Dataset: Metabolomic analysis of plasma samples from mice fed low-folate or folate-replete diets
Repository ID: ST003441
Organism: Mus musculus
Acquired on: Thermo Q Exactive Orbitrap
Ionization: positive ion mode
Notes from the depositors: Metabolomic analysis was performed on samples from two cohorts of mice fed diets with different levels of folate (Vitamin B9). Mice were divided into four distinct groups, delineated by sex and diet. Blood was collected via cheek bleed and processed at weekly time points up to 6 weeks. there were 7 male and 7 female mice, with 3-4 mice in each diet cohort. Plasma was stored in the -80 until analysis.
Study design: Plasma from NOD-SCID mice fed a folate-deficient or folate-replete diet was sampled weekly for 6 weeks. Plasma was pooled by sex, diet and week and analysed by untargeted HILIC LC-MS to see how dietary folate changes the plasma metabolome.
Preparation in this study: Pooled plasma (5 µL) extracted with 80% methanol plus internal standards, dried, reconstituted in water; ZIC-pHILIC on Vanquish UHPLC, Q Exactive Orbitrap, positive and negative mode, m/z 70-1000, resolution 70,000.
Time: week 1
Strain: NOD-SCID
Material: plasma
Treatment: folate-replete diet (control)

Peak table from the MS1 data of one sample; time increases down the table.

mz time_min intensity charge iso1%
161.096 4.12 1.1e5 - -
619.162 4.12 8.7e4 - -
92.602 4.12 8.6e4 - -
119.085 4.12 8.3e4 - -
332.331 4.12 8.0e4 - -
224.092 4.14 7.3e5 1 13
255.134 4.14 1.5e5 - -
226.180 4.14 1.2e5 - -
393.290 4.14 8.6e4 - -
225.123 4.14 8.3e4 - -
139.050 4.16 1.1e6 - -
197.128 4.16 8.5e5 - -
136.076 4.16 6.3e5 - -
621.313 4.16 3.8e5 - -
182.081 4.16 3.8e5 - -
201.196 4.16 3.4e5 - -
836.544 4.16 2.6e5 - -
74.060 4.16 2.6e5 - -
227.175 4.16 1.8e5 - -
617.178 4.16 1.1e5 - -
170.118 4.16 1.0e5 - -
736.574 4.16 9.4e4 - -
850.781 4.16 9.2e4 - -
775.602 4.16 8.8e4 - -
100.039 4.16 8.1e4 - -
290.134 4.16 7.9e4 - -
190.107 4.18 2.9e5 - -
261.144 4.18 2.5e5 - -
841.066 4.18 1.5e5 - -
218.082 4.18 9.6e4 - -
526.377 4.18 8.4e4 - -
250.988 4.20 1.5e5 - -
163.075 4.20 1.3e5 - -
731.604 4.20 1.2e5 - -
815.693 4.20 1.1e5 - -
189.123 4.20 1.0e5 - -
244.119 4.20 7.8e4 - -
212.085 4.22 3.9e5 - -
178.086 4.22 3.4e5 - -
230.194 4.22 3.2e5 - -
135.096 4.22 2.2e5 - -
621.815 4.22 2.0e5 - -
804.069 4.22 1.3e5 - -
136.087 4.22 1.0e5 - -
172.097 4.24 9.3e5 1 11
212.091 4.24 7.1e5 - -
112.050 4.24 4.0e5 - -
876.798 4.24 3.4e5 - -
258.108 4.24 1.9e5 - -
89.842 4.24 1.3e5 - -
215.103 4.24 1.3e5 - -
193.159 4.24 1.3e5 - -
190.098 4.24 1.2e5 - -
745.556 4.24 1.1e5 - -
213.160 4.24 1.1e5 - -
824.555 4.24 1.0e5 - -
92.732 4.26 1.4e5 - -
140.071 4.26 1.0e5 - -
840.399 4.26 9.9e4 - -
280.162 4.26 7.7e4 - -
257.113 4.28 3.7e5 - -
98.071 4.28 3.3e5 - -
110.071 4.28 3.0e5 - -
212.101 4.28 2.9e5 - -
231.143 4.28 2.4e5 - -
101.071 4.28 2.4e5 - -
758.496 4.28 1.8e5 - -
227.103 4.28 1.6e5 - -
804.737 4.28 1.4e5 - -
140.118 4.28 1.2e5 - -
766.536 4.28 9.6e4 - -
97.040 4.28 9.6e4 - -
92.844 4.28 9.4e4 - -
236.073 4.28 9.1e4 - -
896.768 4.28 9.0e4 - -
195.113 4.28 8.7e4 - -
92.082 4.30 1.1e5 - -
180.077 4.30 1.1e5 - -
87.623 4.30 1.0e5 - -
167.101 4.30 9.1e4 - -
371.315 4.30 8.8e4 - -
862.627 4.30 8.1e4 - -
81.045 4.30 7.8e4 - -
212.081 4.32 1.5e5 - -
380.173 4.32 1.0e5 - -
795.571 4.34 9.7e4 - -
182.190 4.36 1.1e6 - -
168.069 4.36 4.7e5 - -
877.802 4.38 2.1e5 - -
188.092 4.38 1.2e5 - -
599.503 4.38 1.0e5 - -
112.076 4.38 1.0e5 - -
137.108 4.38 1.0e5 - -
167.107 4.38 8.9e4 - -
154.050 4.38 8.8e4 - -
824.614 4.38 8.5e4 - -
243.149 4.38 7.7e4 - -
136.062 4.40 5.0e5 - -
160.097 4.40 3.6e5 - -
135.143 4.40 1.4e5 - -
151.087 4.40 1.3e5 - -
769.555 4.40 9.3e4 - -
217.118 4.42 4.9e5 - -
183.194 4.42 2.0e5 - -
84.508 4.44 4.9e5 - -
271.092 4.44 2.8e5 - -
271.201 4.44 2.2e5 - -
176.038 4.44 1.6e5 - -
129.066 4.44 1.4e5 - -
242.113 4.44 1.2e5 - -
137.096 4.44 1.2e5 - -
816.640 4.44 1.0e5 - -
394.189 4.44 9.1e4 - -
153.091 4.44 9.0e4 - -
92.602 4.44 8.9e4 - -
621.313 4.45 3.8e5 - -
92.082 4.45 1.4e5 - -
170.118 4.45 1.2e5 - -
336.193 4.45 1.0e5 - -
250.988 4.45 9.8e4 - -
526.378 4.45 8.6e4 - -
400.244 4.47 3.5e5 - -
848.768 4.47 1.7e5 - -
199.108 4.47 1.4e5 - -
218.133 4.47 1.3e5 - -
174.076 4.47 8.6e4 - -
228.232 4.49 1.0e5 - -
860.613 4.49 9.1e4 - -
176.083 4.51 6.6e5 - -
165.114 4.51 5.9e5 - -
115.087 4.51 3.7e5 - -
203.091 4.51 1.4e5 - -
212.179 4.51 1.3e5 - -
257.222 4.51 8.6e4 - -
198.112 4.51 8.3e4 - -
166.097 4.53 6.8e5 - -
237.196 4.53 2.6e5 - -
135.107 4.53 2.3e5 - -
139.043 4.53 1.1e5 - -
213.196 4.55 4.8e5 - -
221.121 4.55 4.7e5 - -
96.044 4.55 9.8e4 - -
92.602 4.55 9.6e4 - -
302.196 4.57 1.4e5 - -
380.173 4.57 1.2e5 - -
176.065 4.57 1.0e5 - -
169.086 4.57 8.1e4 - -
171.076 4.59 6.7e5 - -
189.113 4.59 4.5e5 - -
85.028 4.59 4.0e5 - -
144.066 4.59 2.5e5 - -
387.179 4.59 1.5e5 - -
115.075 4.59 1.3e5 - -
239.212 4.59 1.3e5 - -
146.081 4.59 8.8e4 - -
131.034 4.61 7.9e5 - -
158.081 4.61 4.4e5 - -
138.055 4.61 4.3e5 - -
177.089 4.61 4.3e5 - -
85.076 4.61 2.9e5 - -
186.076 4.61 2.3e5 - -
619.163 4.61 1.0e5 - -
269.222 4.63 3.8e5 - -
202.107 4.63 3.6e5 - -
87.062 4.63 2.1e5 - -
296.149 4.63 2.1e5 - -
804.403 4.63 2.0e5 - -
114.033 4.63 1.9e5 - -
160.133 4.63 1.8e5 - -
289.150 4.63 1.1e5 - -
139.112 4.63 9.6e4 - -
271.129 4.63 8.7e4 - -
92.844 4.63 8.5e4 - -
227.212 4.65 4.4e5 - -
291.243 4.65 1.4e5 - -
154.086 4.65 1.3e5 - -
796.524 4.65 1.2e5 - -
184.069 4.65 1.0e5 - -
220.144 4.65 8.3e4 - -
176.084 4.67 6.9e5 - -
115.063 4.67 5.6e5 - -
198.074 4.67 5.4e5 - -
84.508 4.67 5.0e5 - -
227.125 4.67 3.8e5 - -
114.062 4.67 3.0e5 - -
118.082 4.67 2.8e5 - -
136.048 4.67 1.7e5 - -
114.035 4.67 1.7e5 - -
210.134 4.67 1.4e5 - -
217.014 4.67 1.4e5 - -
167.076 4.67 1.1e5 - -
117.051 4.67 1.1e5 - -
151.112 4.67 9.0e4 - -
176.098 4.69 5.1e5 - -
176.102 4.69 2.7e5 - -
86.071 4.69 1.9e5 - -
220.056 4.69 1.8e5 - -
225.196 4.69 1.8e5 - -
184.097 4.69 1.6e5 - -
172.060 4.69 1.5e5 - -
216.196 4.69 9.7e4 - -
233.163 4.69 8.7e4 - -
176.154 4.71 3.2e5 - -
284.233 4.71 2.6e5 - -
116.079 4.71 1.6e5 - -
829.554 4.71 1.3e5 - -
731.606 4.71 1.2e5 - -
183.101 4.71 9.7e4 - -
172.080 4.71 9.2e4 - -
325.154 4.73 6.8e5 - -
215.175 4.73 3.4e5 - -
328.173 4.73 3.3e5 - -
124.039 4.73 1.8e5 - -
92.676 4.73 1.1e5 - -
339.141 4.75 5.8e5 - -
84.620 4.75 2.4e5 - -
135.143 4.75 1.4e5 - -
137.046 4.75 1.4e5 - -
794.566 4.75 1.3e5 - -
92.602 4.75 9.3e4 - -
84.284 4.77 1.1e6 - -
213.113 4.77 2.2e5 - -
242.100 4.77 2.1e5 - -
238.119 4.77 1.6e5 - -
873.771 4.77 1.3e5 - -
131.047 4.77 8.8e4 - -
109.076 4.77 8.4e4 - -
327.008 4.79 3.2e5 - -
342.160 4.79 2.4e5 - -
193.083 4.79 2.0e5 - -
90.177 4.79 1.9e5 - -
451.157 4.79 1.8e5 - -
88.039 4.79 1.5e5 - -
187.181 4.79 1.2e5 - -
366.210 4.79 1.0e5 - -
769.590 4.79 8.1e4 - -
116.071 4.81 7.7e5 - -
87.063 4.81 2.3e5 - -
100.112 4.81 2.0e5 - -
237.911 4.81 1.5e5 - -
434.334 4.81 1.3e5 - -
198.113 4.81 1.1e5 - -
154.086 4.81 1.1e5 - -
215.139 4.83 5.7e5 - -
208.072 4.83 2.5e5 - -
437.170 4.83 1.6e5 - -
92.082 4.83 1.5e5 - -
546.355 4.83 1.3e5 - -
156.102 4.83 8.0e4 - -
185.209 4.85 6.1e5 - -
84.508 4.85 5.8e5 - -
134.027 4.85 2.3e5 - -
120.074 4.85 1.9e5 - -
91.075 4.85 1.6e5 - -
212.012 4.85 1.6e5 - -
123.092 4.85 1.5e5 - -
190.061 4.85 1.3e5 - -
130.065 4.85 1.1e5 - -
135.117 4.85 9.5e4 - -
150.055 4.85 8.1e4 - -
112.050 4.87 8.8e5 - -
299.233 4.87 7.5e5 - -
227.085 4.87 3.4e5 - -
116.034 4.87 3.4e5 - -
163.042 4.87 2.5e5 - -
212.015 4.87 1.8e5 - -
87.287 4.87 1.7e5 - -
135.060 4.87 1.5e5 - -
92.676 4.87 1.2e5 - -
856.580 4.87 1.2e5 - -
110.071 4.87 1.1e5 - -
297.159 4.87 1.1e5 - -
144.138 4.89 6.4e5 - -
194.085 4.89 5.2e5 - -
90.177 4.89 2.3e5 - -
154.044 4.89 1.9e5 - -
192.131 4.89 1.5e5 - -
228.232 4.89 1.3e5 - -
182.030 4.89 1.3e5 - -
149.081 4.91 7.8e5 - -
241.155 4.91 5.9e5 - -
113.060 4.91 4.1e5 - -
92.639 4.91 1.8e5 - -
338.144 4.91 1.8e5 - -
796.523 4.91 1.8e5 - -
171.063 4.91 1.4e5 - -
90.290 4.91 1.4e5 - -
228.123 4.91 1.1e5 - -
211.169 4.91 1.1e5 - -
227.139 4.91 1.0e5 - -
278.196 4.91 9.0e4 - -
103.054 4.93 1.2e6 - -
152.047 4.93 5.4e5 - -
83.060 4.93 5.1e5 - -
113.035 4.93 2.6e5 - -
74.096 4.93 1.9e5 - -
184.069 4.93 1.3e5 - -
203.184 4.93 1.3e5 - -
237.087 4.93 1.2e5 - -
219.174 4.93 1.2e5 - -
92.601 4.93 1.1e5 - -
236.073 4.93 7.8e4 - -
181.053 4.95 6.3e5 - -
621.314 4.95 4.8e5 - -
86.060 4.95 4.5e5 - -
829.752 4.95 4.1e5 - -
298.114 4.95 3.9e5 - -
166.107 4.95 3.4e5 - -
548.297 4.95 2.5e5 - -
245.095 4.95 2.4e5 - -
90.177 4.95 2.4e5 - -
123.964 4.95 1.9e5 - -
934.461 4.95 1.8e5 - -
255.207 4.95 1.7e5 - -
219.195 4.95 1.6e5 - -
353.207 4.95 1.6e5 - -
89.842 4.95 1.5e5 - -
175.090 4.95 1.5e5 - -
906.599 4.95 1.3e5 - -
796.617 4.95 1.3e5 - -
740.521 4.95 1.1e5 - -
146.118 4.97 6.7e5 - -
120.084 4.97 6.2e5 - -
886.116 4.97 6.0e5 - -
120.076 4.97 5.7e5 - -
166.092 4.97 4.4e5 - -
120.115 4.97 3.5e5 - -
166.142 4.97 3.0e5 - -
87.063 4.97 2.8e5 - -
129.109 4.97 2.6e5 - -
122.087 4.97 2.6e5 - -
87.286 4.97 1.9e5 - -
746.569 4.97 1.8e5 - -
129.143 4.97 1.6e5 - -
146.081 4.97 1.5e5 - -
140.082 4.97 1.3e5 - -
157.085 4.97 1.1e5 - -
93.070 4.99 3.5e5 - -
176.105 4.99 2.8e5 - -
884.444 4.99 2.1e5 - -
90.055 4.99 1.8e5 - -
168.150 4.99 1.4e5 - -
89.953 4.99 1.2e5 - -
213.160 4.99 9.7e4 - -
87.623 4.99 9.7e4 - -
144.081 5.01 3.3e5 - -
103.955 5.01 3.1e5 - -
359.265 5.01 2.7e5 - -
114.073 5.01 2.6e5 - -
217.140 5.01 2.0e5 - -
92.732 5.01 1.6e5 - -
148.076 5.01 1.3e5 - -
860.611 5.01 1.3e5 - -
227.102 5.01 9.1e4 - -
87.399 5.03 9.5e5 - -
886.450 5.03 8.2e5 - -
158.090 5.03 7.7e5 - -
84.508 5.03 6.5e5 - -
91.054 5.03 3.2e5 - -
84.620 5.03 3.1e5 - -
87.063 5.03 2.8e5 - -
215.094 5.03 2.8e5 - -
336.157 5.03 2.6e5 - -
90.177 5.03 2.6e5 - -
92.639 5.03 2.2e5 - -
804.404 5.03 2.0e5 - -
152.108 5.03 2.0e5 - -
89.729 5.03 1.9e5 - -
689.558 5.03 1.9e5 - -
731.605 5.03 1.8e5 - -
92.676 5.03 1.4e5 - -
98.122 5.03 9.6e4 - -
92.713 5.03 9.4e4 - -
149.117 5.05 1.2e6 - -
886.785 5.05 4.8e5 - -
87.175 5.05 3.8e5 - -
621.564 5.05 3.4e5 - -
107.049 5.05 3.3e5 - -
242.186 5.05 1.9e5 - -
792.587 5.05 1.5e5 - -
244.064 5.05 1.5e5 - -
120.077 5.06 7.6e5 - -
140.079 5.06 6.6e5 - -
166.094 5.06 6.0e5 - -
167.084 5.06 4.6e5 - -
190.086 5.06 4.5e5 - -
212.086 5.06 4.4e5 - -
207.113 5.06 3.5e5 - -
120.046 5.06 3.4e5 - -
121.078 5.06 2.9e5 - -
77.038 5.06 2.4e5 - -
199.117 5.06 2.2e5 - -
820.583 5.06 1.8e5 - -
404.218 5.06 1.7e5 - -
301.139 5.06 1.4e5 - -
110.078 5.06 1.1e5 - -
128.097 5.06 1.0e5 - -
166.062 5.06 9.8e4 - -
166.030 5.08 3.0e5 - -
283.201 5.08 2.2e5 - -
